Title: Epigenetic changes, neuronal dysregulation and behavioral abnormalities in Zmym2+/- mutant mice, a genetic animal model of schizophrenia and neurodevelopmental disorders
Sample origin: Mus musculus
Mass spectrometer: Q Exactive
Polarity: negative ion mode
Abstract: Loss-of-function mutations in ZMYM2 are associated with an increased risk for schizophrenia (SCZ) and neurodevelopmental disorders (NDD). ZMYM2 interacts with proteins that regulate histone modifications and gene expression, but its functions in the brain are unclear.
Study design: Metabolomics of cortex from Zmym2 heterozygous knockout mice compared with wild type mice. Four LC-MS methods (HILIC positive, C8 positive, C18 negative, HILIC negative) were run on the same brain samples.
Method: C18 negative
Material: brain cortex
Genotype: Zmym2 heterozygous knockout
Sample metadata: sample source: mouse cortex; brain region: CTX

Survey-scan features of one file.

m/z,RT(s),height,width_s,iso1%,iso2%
75.809,871,6.5e5,2,-,-
361.191,871,6.0e5,4,21,-
306.240,871,4.5e5,4,-,-
106.041,871,2.8e6,1,-,-
149.988,871,3.3e5,12,-,-
403.157,872,2.9e6,2,30,-
339.209,872,1.4e6,3,23,33
114.934,872,8.2e5,100,-,-
138.970,872,5.4e5,15,-,-
304.216,872,5.1e5,4,-,-
118.918,872,3.6e5,51,-,-
136.891,872,8.1e5,4,-,-
117.929,872,1.5e6,2,-,-
75.809,872,5.2e5,1,-,-
150.991,872,5.0e5,5,-,-
259.243,872,3.2e5,4,20,-
134.894,873,2.7e6,3,-,-
385.235,873,4.8e5,6,34,-
107.036,873,6.6e5,1,-,-
131.036,874,8.0e5,2,-,-
145.052,874,7.6e5,2,-,-
130.041,874,5.2e5,2,-,-
157.052,874,4.4e5,2,-,-
83.025,874,1.3e6,3,-,-
89.024,875,7.5e5,5,5,-
826.559,875,9.7e5,5,-,-
150.997,876,2.7e6,9,-,-
96.960,876,2.4e6,6,-,-
127.001,876,6.8e5,3,-,-
129.976,876,5.6e5,13,-,-
117.929,876,1.7e6,6,6,-
149.988,876,3.4e5,9,-,-
146.011,876,6.8e5,8,-,-
130.041,876,6.0e5,2,8,-
133.052,876,5.5e5,1,-,-
90.009,876,3.5e5,2,-,-
122.036,876,2.9e5,1,-,-
106.005,877,2.1e6,3,-,-
107.036,877,2.0e6,2,4,26
83.025,877,1.6e6,2,3,-
107.044,877,7.7e5,2,-,-
92.025,877,5.5e5,2,-,-
120.057,877,3.9e5,2,-,-
118.041,877,3.9e5,2,-,-
121.052,877,3.8e5,2,-,-
132.057,877,3.7e5,2,-,-
827.563,877,5.0e5,6,32,-
127.001,878,7.2e5,6,-,-
150.991,878,5.7e5,5,-,-
138.970,878,5.2e5,2,-,-
145.052,878,5.1e5,2,-,-
121.029,878,3.2e5,23,-,-
146.011,879,7.2e5,3,-,-
115.004,879,4.9e5,16,6,-
131.036,879,9.7e5,1,7,10
157.052,879,4.4e5,2,-,-
172.063,879,3.5e5,1,-,-
96.960,880,2.0e6,4,-,-
347.220,880,1.6e6,2,21,-
364.210,880,8.6e5,2,19,-
361.235,880,7.7e5,3,28,-
253.217,880,6.7e5,3,14,-
150.970,880,4.6e5,16,-,-
119.947,880,3.6e5,11,-,-
140.986,880,3.0e5,7,-,-
141.017,881,6.2e5,2,-,-
131.036,881,2.9e5,2,-,-
117.929,881,1.6e6,5,-,-
241.217,882,1.6e6,3,16,-
134.894,882,1.5e6,3,-,-
150.991,882,5.8e5,2,-,-
149.988,882,4.2e5,14,-,-
140.986,882,2.9e5,3,-,-
698.285,883,3.0e5,3,31,-
110.007,883,1.1e6,1,-,-
146.011,883,7.9e5,3,-,-
141.017,883,7.9e5,3,4,-
150.991,883,6.6e5,2,-,-
115.004,883,5.1e5,4,-,-
89.024,884,8.9e5,7,-,-
96.960,884,1.8e6,2,-,-
141.017,884,7.2e5,1,5,-
107.044,884,3.0e5,3,-,-
107.036,884,1.4e6,1,-,-
131.036,884,1.0e6,1,-,-
83.025,884,9.9e5,5,3,-
130.041,884,5.2e5,1,-,-
145.052,884,4.3e5,2,-,-
120.057,884,3.9e5,1,-,-
157.052,884,3.2e5,1,-,-
121.052,884,3.2e5,2,-,-
133.052,884,3.0e5,3,-,-
134.895,885,7.2e5,3,-,-
132.868,885,4.6e5,45,-,-
89.024,886,8.3e5,12,-,-
134.865,886,2.8e5,34,-,-
127.002,887,6.2e5,1,-,-
96.960,888,1.5e6,1,-,-
110.008,888,9.6e5,2,-,-
150.991,888,6.6e5,4,-,-
156.012,888,3.4e5,4,-,-
107.036,889,1.9e6,1,-,-
83.025,889,1.5e6,2,3,-
109.040,889,4.6e5,1,-,-
132.057,889,3.8e5,3,-,-
92.025,889,3.6e5,2,-,-
118.041,889,2.9e5,2,-,-
115.004,889,6.0e5,5,-,-
149.989,889,4.9e5,3,-,-
152.986,889,3.4e5,18,-,-
140.986,889,3.4e5,13,-,-
110.007,889,1.2e6,3,2,6
146.011,890,1.1e6,7,-,-
129.976,890,4.8e5,11,-,-
305.248,890,3.8e5,2,24,-
96.960,890,1.7e6,7,-,-
117.929,890,1.7e6,5,-,-
133.999,890,1.4e6,21,-,-
279.232,890,1.4e6,2,18,-
114.934,890,8.1e5,26,-,-
150.991,890,7.4e5,2,-,-
138.970,890,7.4e5,13,-,-
255.232,890,5.6e5,23,17,-
149.989,890,4.4e5,12,-,-
143.991,890,4.1e5,20,-,-
149.999,890,4.0e5,7,-,-
107.036,890,2.4e6,1,4,-
131.036,890,1.0e6,2,6,5
145.052,890,9.6e5,1,-,-
107.044,890,7.1e5,1,-,-
133.052,890,5.9e5,1,5,-
130.041,890,4.8e5,3,-,-
120.057,890,4.5e5,3,-,-
283.264,890,4.2e5,9,-,-
121.052,890,3.8e5,3,-,-
118.927,890,3.7e5,41,-,-
157.052,890,3.3e5,3,-,-
171.067,890,3.0e5,3,-,-
172.062,890,2.9e5,3,-,-
90.009,890,2.9e5,1,-,-
110.008,890,9.0e5,1,-,-
134.895,890,6.5e5,1,-,-
83.025,893,1.0e6,2,-,-
131.036,893,6.0e5,2,-,-
145.052,893,5.3e5,2,-,-
133.052,893,4.2e5,2,-,-
132.057,893,3.4e5,2,-,-
157.052,893,3.4e5,1,-,-
130.041,893,3.3e5,2,-,-
121.052,893,3.2e5,2,-,-
92.025,893,3.2e5,2,-,-
109.040,893,2.8e5,2,-,-
150.991,894,8.1e5,6,-,-
139.015,894,3.3e5,38,-,-
110.007,894,1.2e6,2,-,-
107.036,894,1.1e6,2,-,-
115.004,894,6.4e5,7,-,-
134.894,895,8.2e5,3,-,-
131.036,896,2.8e5,2,-,-
117.929,896,1.6e6,4,-,-
267.232,896,7.9e5,3,14,-
138.970,896,7.8e5,5,-,-
131.036,897,3.7e5,1,-,-
83.025,898,7.7e5,1,-,-
133.999,898,1.6e6,3,-,-
149.988,898,5.8e5,8,-,-
157.052,898,3.3e5,4,-,-
329.248,898,1.7e6,2,24,3
134.894,898,1.1e6,1,-,-
150.991,898,8.0e5,3,-,-
107.036,899,2.1e6,1,4,9
83.025,899,1.1e6,2,-,-
145.052,899,6.4e5,2,-,-
133.052,899,5.4e5,1,-,-
92.025,899,4.6e5,1,-,-
130.041,899,3.9e5,2,-,-
121.052,899,3.3e5,3,-,-
172.062,899,3.0e5,4,-,-
117.929,899,1.6e6,5,-,-
110.007,899,1.4e6,2,-,-
138.970,899,8.5e5,1,-,-
133.999,900,1.7e6,4,-,-
146.975,900,2.9e5,9,-,-
390.225,901,3.6e5,3,21,-
110.007,902,1.7e6,4,-,-
136.891,903,2.2e6,1,-,-
96.960,903,1.2e6,1,-,-
150.991,903,1.1e6,8,-,-
843.550,903,9.8e5,2,42,13
138.970,903,9.7e5,7,-,-
377.272,903,7.8e5,7,26,-
119.947,903,4.8e5,32,-,-
132.868,903,4.7e5,46,-,-
132.900,903,3.5e5,2,-,-
133.999,903,1.9e6,3,-,-
117.929,903,1.5e6,4,-,-
146.011,903,1.4e6,14,-,-
135.895,903,7.5e5,2,7,29
391.288,903,6.3e5,4,20,-
236.971,903,5.2e5,9,-,-
